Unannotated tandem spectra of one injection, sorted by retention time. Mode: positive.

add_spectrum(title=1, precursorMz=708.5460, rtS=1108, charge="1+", ms2=[(186.0522,13),(185.0325,33),(184.0342,100)])

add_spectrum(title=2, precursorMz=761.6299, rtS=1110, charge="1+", ms2=[(743.5719,64),(736.8367,18),(732.6063,21),(719.5335,53),(703.6863,40),(702.5515,65),(620.7231,48),(605.5952,19),(578.5702,21),(552.4204,19),(475.8390,19),(280.9199,28),(186.1046,19),(184.0430,100)])

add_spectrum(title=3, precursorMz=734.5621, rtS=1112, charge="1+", ms2=[(186.0447,12),(185.0544,31),(184.0331,100)])

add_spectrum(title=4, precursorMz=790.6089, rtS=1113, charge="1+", ms2=[(732.5870,61),(731.5111,6),(730.4045,11),(649.5305,100),(648.9239,5),(628.6542,6),(612.7547,4),(610.6942,31),(605.5750,51),(604.6860,5),(591.5759,8),(524.3369,4),(262.1962,15),(184.0085,46)])

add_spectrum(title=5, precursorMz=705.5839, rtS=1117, ms2=[(186.0785,13),(185.0776,27),(184.0740,100)])

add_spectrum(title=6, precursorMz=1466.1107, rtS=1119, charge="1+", ms2=[(1407.2087,5),(917.7531,4),(916.7307,6),(915.7504,3),(748.7603,7),(747.7013,13),(746.6597,10),(734.6646,51),(733.6751,100),(732.6895,58)])

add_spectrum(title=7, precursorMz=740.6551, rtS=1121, ms2=[(722.6631,16),(721.6618,4),(681.4765,3),(599.5856,4),(186.0309,13),(184.9962,27),(184.0004,100)])

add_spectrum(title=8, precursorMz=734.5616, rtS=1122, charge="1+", ms2=[(186.1117,12),(185.1145,29),(184.1073,100)])

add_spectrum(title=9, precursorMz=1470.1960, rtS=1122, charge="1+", ms2=[(916.6715,2),(915.6333,100),(914.4337,6),(752.7271,3),(746.6558,7),(738.7118,52),(738.0359,10),(732.5770,85),(720.6579,2)])

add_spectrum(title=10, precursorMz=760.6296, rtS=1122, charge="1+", ms2=[(760.6346,2),(701.5587,36),(577.5657,100),(555.5833,3),(537.5726,3),(186.0786,3),(185.0778,8),(184.0742,34),(146.9825,16)])

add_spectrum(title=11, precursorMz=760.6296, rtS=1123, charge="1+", ms2=[(702.2831,73),(701.6649,100),(700.8651,14),(577.6464,8),(185.0447,2),(184.0448,13)])

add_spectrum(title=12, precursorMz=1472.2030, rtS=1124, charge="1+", ms2=[(917.6836,68),(916.6903,100),(915.7980,46),(915.0580,15),(754.7271,4),(748.5951,5),(747.5858,11),(746.6146,10),(740.6966,33),(739.7096,61),(738.7231,44),(734.6008,45),(733.6100,82),(732.5572,59)])

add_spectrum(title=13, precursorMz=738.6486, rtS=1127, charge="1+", ms2=[(721.7164,15),(185.0901,16),(184.0674,100)])

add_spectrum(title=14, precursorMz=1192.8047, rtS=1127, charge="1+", ms2=[(1157.9551,22),(1119.5597,100),(1118.4308,32),(1101.8344,29),(1063.6636,65),(1062.7410,34),(1061.7192,17),(1045.8125,78),(1007.5961,66),(1006.7894,21),(989.7072,28),(951.2412,28),(897.7093,41),(894.8477,18)])

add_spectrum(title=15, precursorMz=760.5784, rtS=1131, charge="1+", ms2=[(701.5989,33),(186.0605,6),(185.0660,24),(184.0718,100)])

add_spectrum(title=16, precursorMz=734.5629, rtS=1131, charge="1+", ms2=[(482.4243,4),(186.0639,11),(185.0891,25),(184.0586,100)])

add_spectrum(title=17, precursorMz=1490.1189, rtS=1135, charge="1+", ms2=[(1431.1653,5),(941.5436,7),(915.5962,6),(772.6447,13),(758.6469,100),(746.6866,12),(732.6043,99)])

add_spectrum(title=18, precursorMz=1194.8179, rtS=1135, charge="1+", ms2=[(899.6293,13),(897.5887,23),(896.4609,34),(841.3756,70),(840.1142,42),(787.4773,16),(785.4283,54),(784.5355,60),(731.6669,100),(729.3533,63),(728.5116,17),(675.4456,44),(619.3970,26),(563.3018,22)])

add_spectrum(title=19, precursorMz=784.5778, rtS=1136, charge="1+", ms2=[(725.5983,5),(724.5883,17),(723.6721,3),(186.0663,5),(185.0496,25),(184.0323,100)])

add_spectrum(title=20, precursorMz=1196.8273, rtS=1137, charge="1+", ms2=[(901.6145,29),(789.4872,29),(733.4240,60),(732.4220,78),(677.3621,45),(676.3589,68),(675.3546,29),(621.2989,34),(620.2961,61),(619.2932,38),(565.2361,45),(564.2331,100),(563.2299,70),(219.1752,63)])

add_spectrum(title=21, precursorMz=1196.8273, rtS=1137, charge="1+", ms2=[(898.6044,40),(897.7598,39),(842.3489,100),(841.3110,68),(787.2866,33),(786.2712,87),(785.2976,77),(732.4540,68),(731.3947,53),(730.2531,61),(729.2283,52),(676.4243,42),(675.3954,33),(620.3750,24)])

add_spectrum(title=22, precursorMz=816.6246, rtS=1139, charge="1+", ms2=[(799.3239,6),(797.8412,3),(772.8423,5),(759.7022,3),(758.6588,100),(757.6091,12),(756.6447,7),(676.4844,2),(675.4721,14),(637.5770,3),(631.5678,8),(630.2973,2),(184.1013,3)])

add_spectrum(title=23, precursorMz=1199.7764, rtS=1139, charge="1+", ms2=[(922.7515,44),(921.7407,100),(900.6915,7),(899.7509,13),(845.4028,4),(844.4105,6),(843.5551,5),(788.3386,7),(734.5132,4),(733.4896,4),(732.4305,6)])

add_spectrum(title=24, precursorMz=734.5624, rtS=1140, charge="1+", ms2=[(571.3661,2),(186.0274,12),(185.0195,28),(184.0269,100)])

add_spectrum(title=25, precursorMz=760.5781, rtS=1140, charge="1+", ms2=[(701.6262,15),(186.0663,8),(185.0534,22),(184.0524,100)])

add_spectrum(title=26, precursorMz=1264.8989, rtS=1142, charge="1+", ms2=[(1117.7311,12),(967.2137,100),(955.5510,15),(911.2553,14),(909.7967,8),(908.7022,10),(893.5369,13),(857.5989,9),(855.4636,16),(801.6644,32),(745.5369,21),(731.4667,16),(689.2773,10),(563.2231,11)])

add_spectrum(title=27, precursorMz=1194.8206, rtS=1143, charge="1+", ms2=[(899.6001,14),(897.5574,30),(896.8409,24),(841.4740,56),(840.6569,60),(787.5069,17),(785.2178,100),(784.3346,15),(731.4667,77),(729.3388,65),(728.5477,28),(675.3900,50),(619.3173,31),(563.2887,28)])

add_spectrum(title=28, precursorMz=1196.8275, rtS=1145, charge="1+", ms2=[(898.3301,44),(897.3508,29),(842.3114,100),(841.3436,51),(787.2895,42),(786.2479,79),(785.1510,74),(733.4990,28),(732.4909,53),(731.4099,41),(730.3098,62),(729.3918,44),(676.4188,38),(675.4147,28)])

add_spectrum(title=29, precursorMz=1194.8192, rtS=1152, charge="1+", ms2=[(899.6424,16),(897.2610,51),(843.6409,15),(841.2880,100),(840.4147,16),(839.7267,19),(787.5882,17),(785.4046,67),(784.5618,61),(731.4451,76),(729.2202,82),(675.4183,58),(619.2983,38),(563.3444,26)])

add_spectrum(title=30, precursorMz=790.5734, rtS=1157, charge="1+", ms2=[(649.5425,18),(605.5883,100),(550.3631,9),(480.4014,2),(184.0188,68)])

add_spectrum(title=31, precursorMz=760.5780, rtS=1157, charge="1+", ms2=[(478.2332,2),(413.2094,2),(186.0786,9),(185.0778,24),(184.0742,100),(167.9805,3)])

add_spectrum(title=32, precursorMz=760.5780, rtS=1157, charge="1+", ms2=[(760.5805,28),(717.4908,4),(701.6519,9),(506.3614,5),(478.2493,7),(441.2665,2),(413.3034,2),(186.0542,7),(185.0807,20),(184.0420,100)])

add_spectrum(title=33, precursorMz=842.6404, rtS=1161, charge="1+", ms2=[(804.3703,3),(784.4934,11),(760.4899,100),(752.4823,3),(677.3685,3),(659.5026,16),(657.5727,3),(637.5287,3),(615.3699,5),(272.1123,3),(219.1744,4),(184.0741,39),(146.9817,7),(91.0533,4)])

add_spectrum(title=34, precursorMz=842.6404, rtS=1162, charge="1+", ms2=[(810.4987,2),(785.7321,2),(784.6240,100),(783.5810,38),(782.7557,10),(761.5682,5),(760.5547,96),(701.6611,27),(659.6121,6),(657.7045,16),(656.7690,5),(655.6180,3),(560.3104,2),(184.0891,4)])

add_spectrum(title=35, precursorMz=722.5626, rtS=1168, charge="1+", ms2=[(722.5615,13),(186.0783,11),(185.0777,26),(184.0740,100),(146.9824,3)])

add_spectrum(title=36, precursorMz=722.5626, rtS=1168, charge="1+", ms2=[(705.4126,12),(598.5025,18),(186.0018,13),(185.0434,33),(184.0263,100)])

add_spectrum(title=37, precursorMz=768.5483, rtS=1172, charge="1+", ms2=[(768.5582,10),(709.4805,23),(627.5296,4),(585.4879,61),(563.5059,41),(185.0779,3),(184.0742,34),(146.9824,100)])

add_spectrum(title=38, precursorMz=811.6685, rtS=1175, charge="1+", ms2=[(794.6796,9),(769.5616,6),(754.8302,4),(753.6843,100),(752.8165,16),(725.5227,3),(714.7382,11),(605.6277,5),(529.3380,5),(528.3245,4),(208.0006,3),(186.1498,3),(185.2384,4),(184.0118,15)])

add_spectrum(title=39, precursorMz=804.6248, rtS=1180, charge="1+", ms2=[(786.5977,2),(761.7403,8),(746.5607,100),(676.3464,3),(663.6432,31),(631.6721,10),(619.7457,43),(619.0613,3),(605.6320,64),(522.3336,3),(184.1039,6)])

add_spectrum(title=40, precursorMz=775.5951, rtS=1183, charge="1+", ms2=[(775.5970,11),(716.5231,28),(592.5306,68),(591.5201,2),(570.5486,42),(474.2983,5),(272.2972,3),(186.0781,7),(185.0775,12),(184.0738,41),(146.9822,100)])

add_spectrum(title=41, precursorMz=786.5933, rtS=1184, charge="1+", ms2=[(186.0784,6),(185.0777,20),(184.0741,100)])

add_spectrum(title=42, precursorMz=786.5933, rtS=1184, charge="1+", ms2=[(743.4202,3),(727.5839,7),(726.5454,6),(506.3590,3),(504.2833,7),(186.1363,5),(185.0279,22),(184.0225,100)])

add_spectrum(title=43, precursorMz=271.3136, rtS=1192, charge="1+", ms2=[(254.1633,21),(253.2172,21),(201.2505,37),(135.1700,100),(121.1077,14),(96.1195,6)])

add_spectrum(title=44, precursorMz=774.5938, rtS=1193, ms2=[(756.5765,18),(730.5231,2),(650.5358,3),(390.2825,81),(385.2941,30),(186.0105,4),(185.0434,20),(184.0287,100)])

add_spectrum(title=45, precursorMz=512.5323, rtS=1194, ms2=[(512.5334,22),(494.5225,6),(482.5210,2),(289.3245,5),(288.3185,23),(270.3075,100),(258.3074,10),(242.2496,4)])

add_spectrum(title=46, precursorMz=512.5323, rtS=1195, ms2=[(495.5707,85),(493.6646,7),(483.6892,11),(483.0494,4),(289.3622,60),(288.3622,11),(271.3330,100)])

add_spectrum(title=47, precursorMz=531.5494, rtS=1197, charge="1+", ms2=[(467.4285,4),(309.1953,4),(289.3247,20),(285.7370,3),(271.3347,3),(271.3138,100),(259.3143,17),(239.9443,3),(198.9892,3),(134.0448,3),(120.1486,3),(117.1154,3),(105.0007,4),(98.9794,4)])

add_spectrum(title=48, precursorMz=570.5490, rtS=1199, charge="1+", ms2=[(496.5060,11),(328.3388,11),(272.3090,100),(254.2800,23),(225.1824,41),(207.1861,5),(163.1512,3),(158.2045,2),(151.1822,4),(149.0491,6),(137.0639,3),(135.0763,11),(123.1102,5),(121.1533,4)])

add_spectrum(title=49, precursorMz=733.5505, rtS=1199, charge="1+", ms2=[(733.5501,7),(690.5082,22),(610.5411,3),(592.5312,75),(570.5493,79),(448.2831,7),(419.2179,3),(401.2077,3),(272.2976,3),(225.2218,3),(184.0739,9),(164.0089,100),(145.9983,5),(120.9665,47)])

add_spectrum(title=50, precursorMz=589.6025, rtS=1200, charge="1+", ms2=[(572.7164,42),(571.7277,17),(531.6391,100),(529.3691,20),(513.5598,48),(504.1462,11),(491.3030,10),(473.1379,18),(403.4544,6),(390.8498,7),(328.3076,7),(181.1567,18),(175.1242,18),(135.1094,8)])

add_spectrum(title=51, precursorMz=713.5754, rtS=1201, ms2=[(634.5743,2),(572.5553,100),(571.5556,15),(570.5560,11),(366.7460,3),(318.0414,2),(240.1387,2),(220.2094,2),(197.0919,2),(107.8768,2)])

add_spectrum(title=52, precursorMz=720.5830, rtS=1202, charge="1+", ms2=[(186.0784,11),(185.0777,25),(184.0741,100)])

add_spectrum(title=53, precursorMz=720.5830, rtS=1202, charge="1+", ms2=[(186.0209,11),(185.0387,33),(184.0366,100)])

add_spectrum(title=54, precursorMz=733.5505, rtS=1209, ms2=[(733.5517,22),(690.5086,38),(610.5412,3),(592.5313,78),(591.5269,2),(570.5494,60),(448.2832,5),(419.2197,3),(401.2083,3),(185.0778,3),(184.0740,23),(164.0090,100),(145.9983,4),(120.9666,33)])

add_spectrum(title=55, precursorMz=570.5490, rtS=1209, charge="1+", ms2=[(553.5046,6),(496.5710,10),(371.3370,3),(328.4082,13),(310.2896,2),(272.3100,100),(254.3056,22),(225.1968,41),(163.2038,3),(153.1984,5),(149.1337,5),(135.1431,9),(125.0910,2),(121.0793,6)])

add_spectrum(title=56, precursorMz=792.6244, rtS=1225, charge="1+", ms2=[(774.6101,10),(773.8041,3),(749.4833,9),(748.7935,4),(734.5940,100),(733.4823,33),(652.3533,2),(651.5630,84),(650.6314,2),(607.7250,31),(607.0589,10),(605.6510,5),(184.0292,13)])

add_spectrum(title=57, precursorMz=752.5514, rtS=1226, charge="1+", ms2=[(734.7103,51),(734.0247,12),(709.4481,22),(392.2966,23),(391.3268,42),(390.3221,31),(389.3304,49),(388.3172,56),(387.3082,32),(366.2601,51),(365.2872,100),(364.2896,81),(363.3588,10),(362.3057,15)])

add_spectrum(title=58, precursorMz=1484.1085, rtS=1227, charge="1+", ms2=[(1117.5118,100),(1112.5544,21),(1062.8182,4),(872.8973,23),(780.6074,7),(750.3569,12),(748.5361,9),(740.2838,25),(718.8209,21)])

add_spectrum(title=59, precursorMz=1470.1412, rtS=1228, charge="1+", ms2=[(1411.1836,6),(919.8513,3),(918.6892,8),(750.7501,8),(749.6476,12),(748.6904,8),(736.6619,50),(735.6890,100),(734.6934,64),(734.0231,6)])

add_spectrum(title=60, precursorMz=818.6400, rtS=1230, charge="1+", ms2=[(760.5660,100),(758.5890,7),(677.6191,26),(633.6451,4),(578.5079,15),(552.2958,3),(478.4759,3),(184.0525,71)])

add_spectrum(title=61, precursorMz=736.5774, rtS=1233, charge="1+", ms2=[(186.0785,12),(185.0777,26),(184.0946,3),(184.0741,100),(125.0004,2)])

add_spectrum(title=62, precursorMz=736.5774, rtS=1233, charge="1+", ms2=[(186.0898,11),(185.0284,31),(184.0164,100)])

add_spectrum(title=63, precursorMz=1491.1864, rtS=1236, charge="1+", ms2=[(1432.1624,2),(944.3312,2),(943.6073,100),(775.6555,2),(774.6151,9),(761.6513,8),(760.6760,82),(760.0447,8),(745.7570,3),(731.6743,55),(730.8384,17),(713.6263,2)])

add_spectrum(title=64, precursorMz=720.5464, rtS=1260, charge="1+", ms2=[(640.8828,3),(635.8268,3),(628.8992,3),(579.5264,68),(578.5318,11),(577.5256,4),(280.3014,5),(269.2517,4),(215.1419,4),(186.0795,3),(185.0782,8),(184.0739,100),(133.8280,2),(123.0243,2)])

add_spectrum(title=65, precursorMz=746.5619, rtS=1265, ms2=[(605.5428,66),(604.5386,8),(603.5369,7),(592.5300,24),(570.5482,27),(340.2931,2),(280.3011,3),(272.2975,2),(266.2575,5),(265.2550,3),(198.0901,5),(185.0772,7),(184.0737,75),(176.9928,100)])

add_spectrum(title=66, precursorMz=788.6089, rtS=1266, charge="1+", ms2=[(506.2629,3),(186.0781,6),(185.0773,20),(184.0738,100)])

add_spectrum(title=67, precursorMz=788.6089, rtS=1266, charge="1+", ms2=[(745.5250,6),(506.2823,17),(441.2959,5),(186.0687,5),(185.0411,19),(184.0734,100)])

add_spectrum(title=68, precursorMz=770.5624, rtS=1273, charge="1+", ms2=[(726.5444,2),(711.4817,3),(629.5696,100),(628.6043,16),(627.5737,9),(184.0214,10)])

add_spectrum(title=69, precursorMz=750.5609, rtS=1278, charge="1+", ms2=[(706.4921,3),(551.3355,2),(186.0780,8),(185.0777,22),(184.0739,100),(164.0091,5),(146.9822,8),(120.9669,3)])

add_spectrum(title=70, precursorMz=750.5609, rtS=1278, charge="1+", ms2=[(707.6102,22),(706.5782,59),(663.5676,37),(662.6099,5),(626.6458,37),(625.6122,32),(609.7890,4),(608.6793,9),(392.4069,15),(387.3912,18),(364.4081,12),(359.3703,8),(185.1010,25),(184.0781,100)])

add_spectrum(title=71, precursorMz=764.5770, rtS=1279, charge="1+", ms2=[(746.6307,15),(721.2961,4),(663.5369,4),(623.6180,5),(404.2875,26),(387.2988,54),(378.2679,100),(361.3071,3),(280.2902,3)])

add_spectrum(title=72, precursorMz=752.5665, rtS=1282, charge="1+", ms2=[(734.6281,24),(708.6989,3),(693.6252,3),(665.5097,3),(664.5507,2),(611.6042,25),(390.3032,100),(389.3397,24),(364.2748,41),(363.3066,28)])

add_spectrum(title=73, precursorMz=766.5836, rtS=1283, ms2=[(723.4954,39),(707.5008,18),(643.5274,3),(625.5184,91),(603.5366,57),(583.5076,3),(561.5253,4),(441.2383,6),(389.2981,2),(388.2938,4),(164.0089,100),(146.9823,11),(145.9981,4),(120.9665,33)])

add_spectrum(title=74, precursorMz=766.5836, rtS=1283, ms2=[(749.6285,3),(748.6234,2),(724.3764,2),(723.5645,100),(707.5743,40),(643.6371,5),(625.6328,49),(388.4782,2),(379.4512,5),(378.3784,3),(164.0385,4)])

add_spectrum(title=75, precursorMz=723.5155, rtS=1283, ms2=[(706.5634,27),(705.4863,2),(679.6288,4),(664.4866,62),(663.1847,10),(625.5613,100),(603.6308,11),(599.5306,41),(577.5873,4),(481.4162,3),(459.4821,3),(186.2391,3),(185.1439,10),(184.0876,12)])

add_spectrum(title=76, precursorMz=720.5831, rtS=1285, ms2=[(720.5831,4),(186.0785,11),(185.0777,24),(184.0740,100)])

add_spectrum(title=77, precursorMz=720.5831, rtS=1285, ms2=[(579.5778,7),(480.4242,4),(479.4304,3),(478.5557,2),(186.0552,10),(185.0412,24),(184.0457,100)])

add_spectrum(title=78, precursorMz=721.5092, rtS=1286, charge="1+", ms2=[(678.9753,5),(671.9153,5),(662.3644,6),(603.5289,5),(597.1053,6),(551.3301,12),(550.7162,5),(356.1308,6),(298.6867,5),(187.0809,9),(186.0787,45),(185.0779,46),(184.0738,100),(133.0863,11)])

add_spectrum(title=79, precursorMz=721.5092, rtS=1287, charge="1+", ms2=[(705.5277,100),(704.9020,44),(679.3385,9),(663.5304,83),(617.4767,9),(607.1497,15),(576.6915,7),(575.7856,8),(195.1139,7),(187.0623,12),(186.1042,19),(185.0356,37),(184.0695,74),(177.0392,7)])

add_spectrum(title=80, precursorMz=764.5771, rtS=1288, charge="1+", ms2=[(747.0200,2),(679.9700,2),(387.2912,26),(378.2743,5),(359.2534,2),(340.9459,2),(324.0145,3),(280.2995,3),(186.0789,2),(185.0774,8),(184.0739,45),(153.9309,2),(146.9816,4),(102.1280,100)])

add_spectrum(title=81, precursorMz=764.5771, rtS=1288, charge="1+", ms2=[(746.5935,29),(734.3680,15),(721.6069,17),(663.4301,21),(640.6717,33),(623.3865,11),(406.3867,71),(404.3986,36),(392.3920,14),(387.3136,84),(378.3818,100),(359.2097,12),(185.0660,7),(184.0621,52)])

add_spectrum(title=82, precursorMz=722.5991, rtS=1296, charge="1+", ms2=[(186.0783,11),(185.0775,26),(184.0945,2),(184.0739,100)])

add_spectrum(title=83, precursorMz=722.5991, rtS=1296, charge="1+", ms2=[(186.0255,10),(185.0201,31),(184.0284,100)])

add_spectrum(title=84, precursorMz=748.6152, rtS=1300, ms2=[(705.5380,83),(625.6270,5),(607.5468,11),(483.2353,4),(465.2947,2),(386.2535,5),(186.0915,8),(185.0763,26),(184.0622,100)])

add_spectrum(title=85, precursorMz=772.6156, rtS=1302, ms2=[(713.5577,6),(712.5753,28),(711.5971,6),(505.4157,5),(504.3911,2),(186.0538,2),(185.0182,12),(184.0377,100)])

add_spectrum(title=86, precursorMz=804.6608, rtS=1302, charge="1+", ms2=[(761.5048,16),(745.5225,23),(663.5346,100),(641.5510,27),(387.2810,16),(386.2791,20),(385.2773,14),(186.0775,17),(185.0779,18),(184.0737,76),(164.0087,52),(146.9820,24),(120.9664,25),(95.0864,13)])

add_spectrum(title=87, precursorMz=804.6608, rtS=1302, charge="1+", ms2=[(786.7270,9),(761.5371,100),(760.5090,9),(746.5673,15),(745.5689,81),(744.8345,13),(663.5805,85),(619.6173,20),(605.6348,11),(420.3499,20),(419.3641,35),(418.3391,18),(386.3105,8),(385.2383,9)])

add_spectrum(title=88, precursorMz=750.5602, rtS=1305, ms2=[(707.4963,4),(609.5195,2),(187.0816,11),(186.0785,48),(185.0777,44),(184.0740,100)])

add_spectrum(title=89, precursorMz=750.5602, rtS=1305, ms2=[(707.5941,17),(706.9058,4),(663.5590,7),(652.6049,5),(626.7230,5),(609.7499,3),(412.3302,2),(390.3948,3),(387.3830,5),(364.2511,2),(187.0835,15),(186.0658,44),(185.0732,46),(184.0721,100)])

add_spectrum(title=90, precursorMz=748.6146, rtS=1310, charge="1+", ms2=[(186.0346,11),(185.0363,26),(184.0420,100)])

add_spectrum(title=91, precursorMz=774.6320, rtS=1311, ms2=[(731.5026,18),(633.6143,3),(186.0899,5),(184.9978,19),(184.0206,100)])

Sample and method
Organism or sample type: Homo sapiens
Mass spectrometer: LTQ Orbitrap Velos
Sample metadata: time: 48 h; treatment: viral protein NSP9 plasmid; material: cells; strain: HEK293T
Study: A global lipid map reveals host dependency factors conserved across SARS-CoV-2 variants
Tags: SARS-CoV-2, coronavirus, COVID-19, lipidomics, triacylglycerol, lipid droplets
